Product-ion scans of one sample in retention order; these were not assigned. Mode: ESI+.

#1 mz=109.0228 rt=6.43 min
67.0551(100%)
68.0502(50%)
72.9379(64%)
81.0704(75%)
86.0072(35%)

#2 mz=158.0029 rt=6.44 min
55.9351(5%)
78.9974(14%)
97.0081(68%)
106.9922(42%)
120.0239(7%)
125.0027(100%)
130.0081(10%)
148.0185(11%)

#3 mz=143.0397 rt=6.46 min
97.0080(33%)
120.0237(100%)

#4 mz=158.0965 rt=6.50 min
55.9352(6%)
78.9977(7%)
97.0081(44%)
106.9923(27%)
120.0238(6%)
125.0027(61%)
130.0079(8%)
141.0183(4%)
148.0184(8%)
158.0964(100%)

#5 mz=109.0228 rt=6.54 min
67.0548(100%)
72.9378(57%)
81.0703(57%)
89.0721(38%)
90.9313(39%)
94.9998(39%)

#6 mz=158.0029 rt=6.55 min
55.9351(6%)
78.9977(12%)
97.0081(70%)
106.9923(47%)
120.0238(7%)
125.0027(100%)
130.0081(11%)
148.0184(15%)

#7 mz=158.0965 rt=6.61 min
55.9351(5%)
78.9976(10%)
97.0081(42%)
106.9923(27%)
120.0237(4%)
125.0027(60%)
130.0082(8%)
141.0189(3%)
148.0188(8%)
158.0965(100%)

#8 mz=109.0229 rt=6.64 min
67.0550(100%)
72.9378(87%)
81.0704(55%)
87.0047(75%)

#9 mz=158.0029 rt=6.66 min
55.9352(5%)
78.9977(12%)
97.0081(68%)
106.9923(41%)
120.0239(6%)
125.0027(100%)
130.0080(13%)
148.0185(14%)

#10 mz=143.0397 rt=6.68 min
97.0083(35%)
102.0698(12%)
120.0239(100%)
141.1236(10%)

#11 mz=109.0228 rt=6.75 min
67.0549(100%)
72.9376(53%)
87.0040(49%)

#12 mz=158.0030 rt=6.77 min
55.9352(5%)
78.9975(12%)
97.0081(69%)
106.9923(46%)
120.0238(12%)
125.0027(100%)
130.0081(8%)
148.0187(17%)

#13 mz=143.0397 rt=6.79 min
51.9218(12%)
69.0339(17%)
73.8799(13%)
97.0080(37%)
120.0239(100%)

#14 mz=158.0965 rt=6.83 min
55.9351(3%)
78.9977(8%)
97.0081(40%)
106.9923(24%)
120.0240(5%)
125.0027(64%)
130.0079(6%)
148.0183(9%)
158.0964(100%)

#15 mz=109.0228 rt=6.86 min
63.0029(50%)
67.0549(96%)
68.0502(70%)
70.9426(62%)
72.9378(100%)
81.0707(95%)
82.0889(54%)
87.0047(55%)

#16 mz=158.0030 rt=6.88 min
55.9351(4%)
78.9977(13%)
97.0081(61%)
106.9923(46%)
120.0238(7%)
125.0026(100%)
130.0080(12%)
148.0183(16%)

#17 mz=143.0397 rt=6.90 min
97.0082(28%)
120.0237(100%)

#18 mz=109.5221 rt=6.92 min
72.9378(84%)
76.9378(34%)
83.1186(33%)
87.0046(100%)

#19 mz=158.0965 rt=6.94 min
55.9352(4%)
78.9977(8%)
97.0081(40%)
106.9923(26%)
120.0237(4%)
125.0027(60%)
130.0081(6%)
141.0182(3%)
148.0186(9%)
158.0964(100%)

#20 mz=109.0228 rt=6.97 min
60.0752(30%)
65.9488(36%)
67.0550(70%)
72.9378(76%)
87.0047(100%)

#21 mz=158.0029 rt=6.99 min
55.9352(4%)
78.9977(12%)
97.0080(67%)
106.9923(41%)
120.0238(7%)
125.0027(100%)
130.0079(11%)
148.0186(12%)

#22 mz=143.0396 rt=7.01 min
55.0510(12%)
69.0340(18%)
79.8761(13%)
97.0081(36%)
120.0238(100%)

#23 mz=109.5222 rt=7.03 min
72.9378(100%)
89.0776(46%)
92.0968(44%)

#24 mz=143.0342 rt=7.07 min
97.0082(14%)
120.0240(38%)
143.0339(100%)

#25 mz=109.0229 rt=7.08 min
67.0549(100%)
68.0502(66%)
72.9378(100%)
81.0706(57%)
87.0047(47%)

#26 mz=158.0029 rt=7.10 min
55.9352(5%)
78.9976(13%)
97.0080(67%)
106.9923(44%)
120.0237(8%)
125.0026(100%)
130.0083(9%)
141.0182(4%)
148.0188(12%)

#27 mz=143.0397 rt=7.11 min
53.0618(12%)
55.0552(13%)
97.0081(29%)
120.0236(100%)

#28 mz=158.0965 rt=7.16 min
55.9351(3%)
78.9976(8%)
97.0080(34%)
106.9923(28%)
120.0238(7%)
125.0027(60%)
130.0080(7%)
141.0182(3%)
148.0187(7%)
158.0964(100%)

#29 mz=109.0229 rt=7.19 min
52.0475(37%)
55.9351(47%)
67.0551(69%)
68.0501(51%)
72.9378(100%)
91.9729(36%)

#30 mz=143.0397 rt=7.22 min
69.0344(16%)
80.0055(14%)
97.0081(27%)
120.0239(100%)

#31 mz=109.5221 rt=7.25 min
67.9447(100%)
72.9380(49%)
87.0045(59%)

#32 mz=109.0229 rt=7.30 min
67.0549(45%)
68.0502(100%)
72.9378(75%)
81.0707(60%)

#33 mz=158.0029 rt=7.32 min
78.9976(14%)
97.0081(65%)
106.9924(43%)
120.0236(5%)
125.0027(100%)
130.0079(11%)
148.0184(16%)

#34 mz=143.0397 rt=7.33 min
97.0079(44%)
107.9989(13%)
120.0240(100%)

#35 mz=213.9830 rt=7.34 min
51.0239(7%)
53.0395(59%)
57.0707(15%)
90.9038(43%)
95.0497(25%)
131.9299(30%)
141.0002(36%)
149.9404(100%)
158.0273(28%)
172.9566(26%)

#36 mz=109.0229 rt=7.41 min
67.0550(100%)
68.0501(68%)
68.9595(36%)
68.9627(72%)
70.9429(35%)
72.9376(60%)
76.1078(43%)
81.0704(75%)
90.9487(37%)

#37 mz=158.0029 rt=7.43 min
55.9352(5%)
78.9977(14%)
97.0081(61%)
106.9923(45%)
120.0240(10%)
125.0027(100%)
130.0081(12%)
148.0186(16%)
158.0021(4%)

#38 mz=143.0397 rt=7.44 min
64.0435(12%)
76.0604(12%)
87.9090(10%)
95.9773(11%)
97.0079(25%)
120.0237(100%)

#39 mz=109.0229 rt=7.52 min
68.0503(76%)
72.9378(92%)
85.1159(50%)
87.0047(100%)
90.9485(56%)

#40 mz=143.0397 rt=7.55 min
97.0079(40%)
120.0240(100%)

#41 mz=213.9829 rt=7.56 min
53.0394(54%)
57.0707(13%)
81.0708(6%)
90.9036(35%)
95.0497(23%)
131.9298(45%)
141.0004(49%)
149.9404(100%)
158.0274(30%)
172.9566(38%)

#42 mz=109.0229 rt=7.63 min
67.0551(100%)
68.0503(63%)
72.9378(40%)
78.9645(31%)

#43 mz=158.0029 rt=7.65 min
55.9352(5%)
78.9976(13%)
97.0081(66%)
102.0916(4%)
106.9923(50%)
120.0237(9%)
125.0027(100%)
130.0085(12%)
148.0187(17%)

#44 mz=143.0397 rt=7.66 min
50.9210(14%)
69.0343(17%)
74.0997(14%)
80.9333(14%)
83.9923(14%)
97.0085(28%)
120.0238(100%)

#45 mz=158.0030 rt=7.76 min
55.9352(4%)
78.9978(11%)
97.0081(70%)
106.9923(43%)
120.0237(8%)
125.0027(100%)
130.0079(13%)
148.0183(14%)

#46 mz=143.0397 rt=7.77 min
54.9359(18%)
69.0342(28%)
97.0080(34%)
120.0237(100%)

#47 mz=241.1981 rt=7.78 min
69.0707(4%)
75.0267(28%)
79.8929(4%)
93.0372(100%)
116.0529(19%)
120.9393(4%)
200.2017(8%)
241.1982(18%)

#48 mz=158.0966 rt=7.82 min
55.9352(5%)
78.9976(7%)
97.0081(41%)
106.9924(27%)
120.0238(5%)
125.0027(63%)
130.0082(6%)
141.0180(3%)
148.0187(11%)
158.0964(100%)

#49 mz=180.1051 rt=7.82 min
54.0349(5%)
55.9392(6%)
56.9656(54%)
60.0816(29%)
68.0515(6%)
96.9957(41%)
97.9917(8%)
111.9686(6%)
116.0024(6%)
116.9720(14%)
139.9880(8%)
144.8235(5%)
146.0810(5%)
180.1050(100%)

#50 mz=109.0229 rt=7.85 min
67.0549(87%)
68.0501(74%)
71.9411(47%)
72.9377(100%)
81.0704(90%)
109.0229(47%)

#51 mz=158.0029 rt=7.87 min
55.9352(7%)
78.9976(17%)
97.0081(65%)
106.9923(42%)
120.0240(10%)
125.0027(100%)
130.0078(13%)
148.0184(16%)

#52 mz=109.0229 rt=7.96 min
57.9964(34%)
67.0550(100%)
68.0503(59%)
72.9378(60%)
86.0071(57%)
87.0046(92%)
90.9480(40%)
104.9003(41%)

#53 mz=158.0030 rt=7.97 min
55.9352(5%)
78.9977(10%)
97.0081(57%)
106.9924(42%)
120.0238(9%)
125.0027(100%)
130.0079(9%)
148.0187(15%)

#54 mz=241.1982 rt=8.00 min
55.0554(4%)
57.0707(6%)
75.0268(34%)
93.0372(100%)
116.0529(19%)
241.1973(26%)

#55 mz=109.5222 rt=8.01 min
55.9354(70%)
72.9379(100%)
87.0044(70%)

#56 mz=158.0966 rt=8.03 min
55.9352(5%)
78.9977(8%)
97.0081(38%)
106.9923(23%)
117.9598(2%)
120.0238(5%)
125.0027(54%)
130.0079(6%)
141.0185(3%)
148.0184(10%)
158.0965(100%)

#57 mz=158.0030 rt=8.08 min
55.9352(5%)
78.9977(13%)
97.0081(71%)
106.9923(46%)
120.0239(9%)
125.0027(100%)
130.0080(12%)
148.0183(15%)

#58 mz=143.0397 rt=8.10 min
78.8894(13%)
97.0083(48%)
106.9991(13%)
120.0237(100%)

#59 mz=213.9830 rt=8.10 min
53.0395(44%)
55.0406(5%)
57.0707(17%)
90.9037(49%)
95.0494(29%)
108.9147(7%)
125.9649(9%)
131.9295(27%)
141.0005(43%)
149.9404(100%)
158.0274(22%)
164.8706(6%)
172.9564(32%)
177.8067(7%)

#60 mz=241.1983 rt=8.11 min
75.0267(31%)
93.0372(100%)
116.0529(14%)
200.2008(5%)
241.1983(18%)

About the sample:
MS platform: Q Exactive
Method: C18 positive, Q Exactive Plus
Run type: blank
Study: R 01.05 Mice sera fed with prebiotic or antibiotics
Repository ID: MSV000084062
